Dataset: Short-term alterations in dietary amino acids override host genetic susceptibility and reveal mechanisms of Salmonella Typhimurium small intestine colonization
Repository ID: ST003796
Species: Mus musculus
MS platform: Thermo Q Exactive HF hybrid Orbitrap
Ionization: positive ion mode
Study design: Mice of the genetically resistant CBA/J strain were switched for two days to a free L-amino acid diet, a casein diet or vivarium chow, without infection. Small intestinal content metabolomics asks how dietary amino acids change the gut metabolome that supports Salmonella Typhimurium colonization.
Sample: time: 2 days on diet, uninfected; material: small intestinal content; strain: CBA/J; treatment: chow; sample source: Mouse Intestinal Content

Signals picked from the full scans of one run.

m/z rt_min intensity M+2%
301.1505 4.89 4.4e5 -
145.1336 4.90 2.2e6 -
127.1247 4.90 1.2e6 -
186.0874 4.90 1.1e6 -
334.1757 4.90 6.6e5 -
201.0870 4.90 6.6e5 -
433.1339 4.90 6.2e5 -
421.2421 4.90 5.5e5 -
587.1577 4.90 4.5e5 -
173.1303 4.90 1.4e6 -
273.1443 4.90 6.5e5 -
337.1392 4.90 6.2e5 -
74.0964 4.92 3.3e6 -
524.2538 4.92 1.5e6 7
587.1372 4.92 7.8e5 -
526.2872 4.92 6.2e5 -
146.1176 4.93 2.5e6 -
166.0831 4.94 6.5e5 -
166.0826 4.94 6.7e5 -
201.0983 4.94 5.5e5 -
514.3236 4.95 1.5e6 5
428.2044 4.95 7.1e5 -
534.2560 4.96 4.3e5 -
121.0844 4.96 1.5e6 -
162.0762 4.97 7.2e5 -
256.1768 4.98 2.8e6 -
131.1180 4.98 7.7e5 -
373.2444 4.99 1.3e6 -
377.1487 4.99 7.8e5 -
391.1586 4.99 6.8e5 -
867.4244 4.99 6.7e5 15
399.1308 4.99 4.4e5 -
369.1767 5.00 1.3e6 -
175.1442 5.00 4.9e5 -
164.1282 5.01 6.9e5 -
308.1967 5.02 7.4e5 -
133.0989 5.02 4.9e5 -
500.2714 5.02 1.6e6 -
346.2335 5.02 7.5e5 -
429.2343 5.02 5.1e5 -
474.2922 5.02 4.8e5 -
513.2377 5.02 4.2e5 -
358.1970 5.03 1.5e6 -
543.2184 5.03 8.1e5 -
385.2444 5.03 6.9e5 -
123.0552 5.03 5.1e5 -
470.2972 5.03 1.1e6 -
534.2958 5.03 5.2e5 -
403.2186 5.04 2.5e6 -
141.0659 5.04 1.7e6 -
294.1058 5.04 6.5e5 -
435.2965 5.04 4.7e5 -
302.1498 5.04 1.2e6 -
663.3882 5.04 6.7e5 -
272.1240 5.05 1.5e6 -
370.1131 5.05 6.8e5 -
532.2937 5.05 4.5e5 -
549.3203 5.05 1.5e6 -
249.1267 5.05 1.2e6 -
281.1495 5.06 1.5e6 -
579.3500 5.06 5.8e5 -
498.2907 5.06 5.8e5 -
174.1126 5.06 4.6e5 -
377.1753 5.06 5.5e5 -
391.2184 5.07 5.6e5 -
550.3238 5.07 4.5e5 -
650.3845 5.07 1.4e6 -
305.1454 5.07 1.0e6 -
642.3481 5.07 6.0e5 -
229.1547 5.08 2.7e6 -
172.1081 5.08 2.6e6 -
118.0862 5.08 2.4e6 -
443.1158 5.08 1.0e6 -
289.0917 5.08 5.8e5 -
279.1451 5.08 4.5e5 -
112.0504 5.08 4.5e5 -
276.1706 5.09 4.7e5 -
130.0499 5.09 4.6e5 -
392.2025 5.09 3.7e6 -
543.1908 5.09 3.2e6 4
359.2286 5.09 1.6e6 -
421.1338 5.09 1.3e6 -
118.0861 5.10 2.9e6 -
148.0605 5.10 1.9e6 -
678.4182 5.10 1.3e6 -
262.1114 5.10 8.8e5 -
696.2706 5.10 4.5e5 -
378.1868 5.11 1.4e6 -
588.1615 5.11 5.7e5 -
127.0389 5.11 8.9e5 -
489.2553 5.11 8.4e5 -
587.1581 5.12 2.3e6 -
713.4552 5.12 7.4e5 9
101.0598 5.12 4.6e5 -
74.0964 5.13 3.3e6 -
447.0920 5.13 2.4e6 3
433.1340 5.13 2.3e6 4
271.0599 5.13 7.5e5 -
549.3031 5.13 6.8e5 -
679.4217 5.13 5.4e5 -
127.0390 5.14 8.0e5 -
255.1587 5.15 5.3e5 -
145.1084 5.16 2.3e6 -
412.1648 5.16 5.4e5 -
587.1377 5.17 6.6e5 -
273.1444 5.17 4.7e5 -
259.1288 5.18 1.4e6 -
204.0326 5.18 1.2e6 -
344.1451 5.18 9.4e5 -
266.0957 5.18 4.4e5 -
727.8431 5.19 9.9e5 -
531.3099 5.19 8.2e5 -
513.2993 5.19 5.6e5 -
145.1085 5.20 3.2e6 -
384.1763 5.20 7.7e5 -
399.2602 5.20 2.5e6 -
544.3116 5.20 1.1e6 -
116.0705 5.21 8.4e5 17
201.0983 5.21 7.5e5 -
204.0326 5.22 1.9e6 5
227.1026 5.22 1.8e6 -
581.2751 5.22 9.4e5 -
120.0808 5.22 8.1e5 -
313.1215 5.22 4.8e5 -
464.2504 5.22 1.2e6 -
965.5076 5.22 9.1e5 18
104.8342 5.22 7.1e5 -
584.2549 5.23 1.0e6 8
639.3234 5.23 5.5e5 -
204.0327 5.23 1.8e6 -
100.0759 5.24 1.3e6 -
643.8949 5.24 8.8e5 -
402.1606 5.24 1.6e6 4
357.1767 5.24 4.9e5 -
288.1917 5.24 1.2e6 -
289.1393 5.25 4.2e5 -
646.3726 5.26 6.2e5 -
494.8116 5.26 5.2e5 -
407.1159 5.26 5.0e5 -
345.2132 5.26 1.0e6 -
325.1393 5.27 2.2e6 -
516.2287 5.28 1.2e6 -
455.2498 5.28 7.2e5 -
700.4236 5.28 4.2e5 -
294.1812 5.28 8.1e5 -
246.1085 5.28 5.1e5 -
280.1655 5.28 4.6e5 -
308.1967 5.29 6.7e5 -
609.2508 5.30 9.5e5 7
304.1389 5.31 8.1e5 -
186.0874 5.31 5.5e5 -
435.2964 5.31 8.0e5 -
700.9288 5.31 5.2e5 -
330.2022 5.32 1.0e6 -
435.1472 5.32 8.8e5 -
711.2900 5.32 7.4e5 -
841.4814 5.32 7.4e5 15
544.2600 5.32 6.6e5 -
517.2769 5.32 9.8e5 -
359.2286 5.33 1.3e6 -
237.1233 5.33 1.0e6 -
374.2284 5.33 6.4e5 -
416.2290 5.33 5.5e5 -
318.1659 5.33 5.2e5 -
565.2979 5.33 1.4e6 6
212.1029 5.34 7.1e5 -
543.3499 5.34 6.7e5 -
276.1343 5.34 5.8e5 -
132.1049 5.34 5.2e5 -
358.1970 5.34 1.4e6 -
114.0913 5.34 7.4e5 -
318.2022 5.35 9.4e5 -
132.0989 5.35 6.1e5 24
513.2993 5.35 3.6e6 5
131.1179 5.35 2.2e6 -
403.2549 5.35 1.2e6 -
210.0373 5.35 1.0e6 -
556.2765 5.35 8.7e5 -
132.0992 5.35 5.1e5 -
319.1498 5.35 4.9e5 -
212.1030 5.36 7.3e5 -
227.1390 5.36 9.5e5 -
295.1651 5.36 7.7e5 -
959.5204 5.37 1.8e6 18
300.1917 5.37 1.3e6 -
176.1282 5.37 9.9e5 -
416.2501 5.37 9.7e5 -
188.0554 5.37 4.3e5 -
158.1176 5.38 1.8e6 -
218.0925 5.38 7.2e5 -
263.1237 5.38 4.7e5 -
378.1868 5.38 1.1e6 -
382.1705 5.38 5.6e5 -
285.1056 5.38 4.5e5 -
404.1525 5.39 6.2e5 -
394.2182 5.39 5.9e5 -
213.0771 5.39 5.3e5 -
247.0925 5.39 1.3e6 -
202.1186 5.39 9.9e5 -
193.0643 5.39 4.7e5 -
